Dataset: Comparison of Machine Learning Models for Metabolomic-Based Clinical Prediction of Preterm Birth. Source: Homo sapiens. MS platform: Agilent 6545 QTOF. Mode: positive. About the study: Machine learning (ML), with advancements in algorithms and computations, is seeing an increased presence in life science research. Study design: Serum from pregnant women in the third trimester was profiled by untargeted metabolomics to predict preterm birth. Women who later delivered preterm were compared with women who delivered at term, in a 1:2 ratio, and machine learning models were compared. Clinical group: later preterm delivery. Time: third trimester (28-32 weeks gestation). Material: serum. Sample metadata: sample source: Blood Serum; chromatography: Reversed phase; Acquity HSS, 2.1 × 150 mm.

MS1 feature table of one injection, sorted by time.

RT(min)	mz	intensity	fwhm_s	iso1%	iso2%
5.41	111.080	3.1e3	10	11	-
5.41	197.116	1.8e3	3	-	-
5.41	331.170	8.6e2	13	-	-
5.42	652.722	8.8e2	4	74	-
5.43	641.731	1.0e3	4	69	-
5.43	657.697	8.8e2	4	61	-
5.43	630.740	3.6e3	4	60	-
5.43	197.078	1.0e3	3	-	-
5.43	649.713	9.1e2	4	77	-
5.43	646.708	7.6e2	4	49	-
5.43	438.800	7.3e2	4	73	-
5.44	523.307	2.9e3	6	21	-
5.44	286.200	7.2e2	3	-	-
5.45	209.114	4.7e3	4	13	-
5.45	247.085	1.5e3	3	-	-
5.45	107.070	9.6e2	3	-	-
5.45	101.043	8.8e2	4	-	-
5.45	145.016	7.0e2	3	-	-
5.46	493.260	8.3e2	8	-	-
5.47	241.203	3.8e3	4	28	-
5.47	223.168	1.9e3	3	17	-
5.47	324.177	1.2e3	3	-	-
5.47	494.266	6.9e2	4	-	-
5.48	279.119	1.3e3	10	-	-
5.48	312.177	1.1e3	3	-	-
5.49	191.067	1.5e3	5	-	-
5.49	123.080	8.1e2	7	-	-
5.49	400.288	7.3e2	9	-	-
5.50	273.168	3.0e3	4	19	-
5.50	171.101	1.1e3	4	-	-
5.51	180.033	9.9e2	4	-	-
5.51	255.157	7.3e2	3	-	-
5.52	134.546	3.1e3	3	-	-
5.52	227.058	2.8e3	3	-	-
5.52	233.075	2.5e3	4	-	-
5.52	223.130	1.9e3	9	-	-
5.52	139.006	1.5e3	3	-	-
5.52	125.541	1.3e3	3	-	-
5.52	208.085	8.9e2	2	-	-
5.52	165.067	8.8e2	2	-	-
5.52	125.096	7.7e2	4	-	-
5.52	211.094	3.2e3	4	13	-
5.52	309.166	1.4e3	7	-	-
5.52	491.245	1.1e3	3	-	-
5.52	268.085	8.9e2	4	-	-
5.53	567.333	1.6e3	6	-	-
5.53	309.130	1.1e3	5	-	-
5.53	345.186	9.3e2	10	-	-
5.53	497.307	6.5e2	5	-	-
5.54	156.560	8.9e2	3	-	-
5.54	277.102	8.1e2	5	-	-
5.55	233.137	7.8e2	4	-	-
5.55	215.127	1.4e3	5	-	-
5.56	176.104	1.3e3	3	-	-
5.57	375.197	1.1e3	10	30	-
5.57	329.156	1.0e3	11	-	-
5.58	202.017	3.4e3	3	-	-
5.58	241.104	1.3e3	4	-	-
5.58	101.059	1.2e3	6	-	-
5.58	217.989	1.2e3	3	-	-
5.58	206.114	1.1e3	3	-	-
5.58	262.987	8.4e2	4	-	-
5.58	253.038	6.3e2	4	-	-
5.59	197.115	2.1e3	5	-	-
5.59	208.034	2.0e3	4	-	-
5.59	283.151	1.7e3	5	-	-
5.59	235.153	1.2e3	6	-	-
5.59	234.993	8.2e2	4	-	-
5.59	267.155	6.1e2	6	-	-
5.60	331.150	1.3e3	4	-	-
5.60	213.073	6.9e2	4	-	-
5.60	249.109	2.3e3	10	-	-
5.61	321.129	1.1e3	10	-	-
5.61	281.098	8.8e2	4	-	-
5.61	109.101	8.3e2	6	-	-
5.62	285.166	3.7e3	3	15	-
5.62	237.145	1.1e3	5	-	-
5.62	205.082	9.6e2	10	-	-
5.62	444.314	7.5e2	9	-	-
5.63	271.114	2.2e3	5	-	-
5.63	221.078	1.5e3	4	-	-
5.63	611.359	9.1e2	6	32	-
5.63	238.142	7.0e2	4	-	-
5.63	275.079	3.2e3	4	11	-
5.63	213.110	2.5e3	5	-	-
5.63	208.130	1.7e3	8	-	-
5.63	217.081	1.4e3	6	-	-
5.63	235.092	9.8e2	7	-	-
5.63	312.148	7.2e2	12	-	-
5.63	209.201	7.2e2	6	-	-
5.63	351.110	6.5e2	3	-	-
5.64	131.001	3.3e3	4	-	-
5.64	210.101	2.4e3	3	22	-
5.64	99.081	1.5e3	4	-	-
5.64	450.274	1.4e3	8	-	-
5.64	292.069	1.3e3	3	-	-
5.64	172.028	1.3e3	4	-	-
5.64	191.128	1.0e3	3	-	-
5.64	161.065	6.2e2	4	-	-
5.64	135.554	2.4e3	3	-	-
5.64	186.222	1.3e3	4	-	-
5.64	188.000	8.8e2	4	-	-
5.65	265.140	1.8e3	5	-	-
5.65	167.118	1.6e3	4	-	-
5.65	71.085	7.8e2	4	-	-
5.65	177.088	1.3e3	7	-	-
5.65	307.150	1.0e3	7	-	-
5.66	275.100	3.2e3	3	-	-
5.66	419.223	1.2e3	9	-	-
5.66	303.119	8.1e2	4	-	-
5.68	267.119	1.5e3	13	-	-
5.69	128.107	1.1e3	4	-	-
5.70	198.148	2.1e3	4	-	-
5.71	475.205	2.8e3	3	24	-
5.71	239.125	1.8e3	5	-	-
5.71	488.341	6.9e2	8	-	-
5.71	233.200	2.0e3	4	21	-
5.72	207.158	3.4e3	3	10	-
5.72	224.185	8.7e2	4	-	-
5.73	199.094	7.9e2	9	-	-
5.73	312.215	6.5e2	4	-	-
5.73	287.145	2.2e3	10	16	-
5.73	192.066	1.2e3	3	-	-
5.74	333.143	2.6e3	4	21	-
5.74	130.065	9.6e2	4	-	-
5.74	139.111	6.6e2	6	-	-
5.75	176.071	1.4e3	3	-	-
5.76	151.070	6.3e2	3	-	-
5.76	310.200	8.5e2	5	-	-
5.77	241.140	9.7e2	13	-	-
5.77	355.125	8.3e2	3	-	-
5.77	245.174	1.4e3	3	-	-
5.77	463.249	1.2e3	8	23	-
5.77	397.145	6.7e2	6	-	-
5.78	210.112	2.1e3	3	-	-
5.78	155.046	1.0e3	4	-	-
5.79	251.088	8.1e2	8	-	-
5.79	246.094	7.6e2	3	-	-
5.79	299.145	7.0e2	21	-	-
5.80	309.130	1.4e3	3	-	-
5.80	301.161	1.0e3	12	-	-
5.80	167.106	6.6e2	4	-	-
5.81	537.323	4.2e3	8	22	-
5.81	238.141	2.9e3	3	-	-
5.81	300.215	1.4e3	3	-	-
5.82	249.109	2.1e3	5	-	-
5.82	421.221	7.2e2	4	-	-
5.82	327.176	6.6e2	5	-	-
5.82	228.120	4.4e3	3	-	-
5.83	206.114	8.3e2	3	-	-
5.84	274.140	1.1e3	4	-	-
5.84	291.119	8.0e2	6	-	-
5.84	292.069	4.2e3	5	9	-
5.84	311.146	2.3e3	3	20	20
5.84	269.099	1.3e3	5	-	-
5.84	112.990	1.2e3	6	-	-
5.84	208.102	6.5e2	7	-	-
5.85	235.092	2.4e3	6	-	-
5.85	247.085	2.1e3	3	-	-
5.85	405.205	1.8e3	3	20	-
5.85	202.112	1.7e3	3	30	-
5.85	218.087	1.6e3	3	25	-
5.85	229.076	1.3e3	4	-	-
5.85	419.194	9.1e2	3	-	-
5.85	337.092	8.9e2	3	-	-
5.85	86.517	8.5e2	6	-	-
5.85	360.056	6.8e2	4	-	-
5.85	482.189	3.5e3	3	15	-
5.85	188.000	3.2e3	4	-	-
5.85	191.128	2.6e3	3	-	-
5.85	434.158	2.6e3	3	32	-
5.85	161.064	1.8e3	5	-	-
5.85	155.038	1.5e3	4	-	-
5.85	212.098	1.5e3	3	20	-
5.85	281.097	1.4e3	3	-	-
5.85	343.066	1.1e3	4	-	-
5.85	290.044	1.1e3	5	-	-
5.85	321.122	1.1e3	3	-	-
5.85	297.061	9.9e2	4	-	-
5.85	291.051	9.3e2	3	-	-
5.85	425.211	8.8e2	3	-	-
5.85	223.048	7.8e2	3	-	-
5.85	190.001	7.0e2	5	-	-
5.86	71.086	2.9e3	5	-	-
5.86	156.068	9.7e2	5	-	-
5.86	297.171	8.0e2	3	59	-
5.86	324.135	6.7e2	3	-	-
5.86	239.088	3.6e3	12	-	-
5.86	375.234	3.5e3	8	19	-
5.86	136.056	1.7e3	5	-	-
5.86	507.275	9.4e2	9	-	-
5.86	156.050	7.5e2	5	-	-
5.86	295.114	6.3e2	4	-	-
5.86	284.088	6.1e2	3	-	-
5.87	203.065	1.8e3	3	-	-
5.87	219.097	9.8e2	6	-	-
5.87	194.088	8.6e2	3	-	-
5.87	351.134	1.1e3	3	-	-
5.87	377.046	6.3e2	6	-	-
5.88	581.349	2.9e3	8	-	-
